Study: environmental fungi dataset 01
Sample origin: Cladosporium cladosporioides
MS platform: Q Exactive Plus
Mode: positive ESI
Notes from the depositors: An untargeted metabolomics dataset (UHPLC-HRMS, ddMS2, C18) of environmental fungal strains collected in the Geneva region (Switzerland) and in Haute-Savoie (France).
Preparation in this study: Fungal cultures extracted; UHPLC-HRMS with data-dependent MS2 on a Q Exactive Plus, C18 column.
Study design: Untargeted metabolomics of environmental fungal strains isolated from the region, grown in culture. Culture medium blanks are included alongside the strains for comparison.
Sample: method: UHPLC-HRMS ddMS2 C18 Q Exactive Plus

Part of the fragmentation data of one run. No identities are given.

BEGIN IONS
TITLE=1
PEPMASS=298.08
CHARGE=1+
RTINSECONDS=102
70.0658 101
73.0475 267
91.0579 484
226.0428 234
228.0219 105
266.9993 159
267.9989 999
282.0511 304
284.0305 633
298.0829 94
END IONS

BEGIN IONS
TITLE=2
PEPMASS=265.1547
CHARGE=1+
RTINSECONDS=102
55.0551 69
70.0658 23
72.0815 999
120.0809 124
166.0862 146
265.1553 73
END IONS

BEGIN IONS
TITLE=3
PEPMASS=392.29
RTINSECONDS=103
57.0708 120
70.0659 73
71.0863 212
149.0234 999
150.0266 517
167.0340 170
168.0371 76
308.1685 115
356.1900 165
374.2005 109
END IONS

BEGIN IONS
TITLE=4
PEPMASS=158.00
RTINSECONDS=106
78.9977 158
97.0080 486
106.9923 259
125.0026 999
130.0651 21
139.0181 49
158.0030 25
END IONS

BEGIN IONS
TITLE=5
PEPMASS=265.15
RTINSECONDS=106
55.0550 81
70.0659 28
72.0815 999
120.0808 119
166.0861 154
END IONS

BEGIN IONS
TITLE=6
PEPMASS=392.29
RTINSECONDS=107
57.0707 119
70.0658 187
71.0862 178
120.0810 50
121.0285 45
149.0233 999
150.0267 474
167.0339 183
168.0370 73
356.1895 60
END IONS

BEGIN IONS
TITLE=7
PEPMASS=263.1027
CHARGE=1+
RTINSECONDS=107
70.0658 293
116.0708 999
120.0809 975
130.0650 345
157.0759 971
158.0598 309
175.0864 425
203.0812 266
221.0918 293
245.0919 175
END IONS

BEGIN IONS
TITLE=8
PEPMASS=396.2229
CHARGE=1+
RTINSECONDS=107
55.0550 107
65.9749 24
69.0342 28
70.0658 20
72.0814 999
111.0443 25
118.0863 37
147.0652 25
378.2114 77
396.2226 504
END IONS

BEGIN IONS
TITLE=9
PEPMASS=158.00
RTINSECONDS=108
78.9977 142
97.0080 498
106.9923 262
125.0026 999
139.0181 49
158.0031 28
END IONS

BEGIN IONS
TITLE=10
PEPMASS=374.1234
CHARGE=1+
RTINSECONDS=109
69.0341 21
70.0659 25
86.0971 22
91.0547 503
97.0289 82
115.0392 53
124.0394 999
137.0596 36
251.0912 117
374.1240 114
END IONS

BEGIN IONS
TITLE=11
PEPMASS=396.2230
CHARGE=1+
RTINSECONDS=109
55.0551 108
65.9671 25
69.0341 30
70.0659 20
72.0815 999
118.0864 52
378.2120 81
396.2227 530
END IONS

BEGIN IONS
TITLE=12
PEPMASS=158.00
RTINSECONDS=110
78.9976 167
97.0080 509
106.9923 282
111.0236 20
125.0026 999
139.0182 52
158.0029 26
END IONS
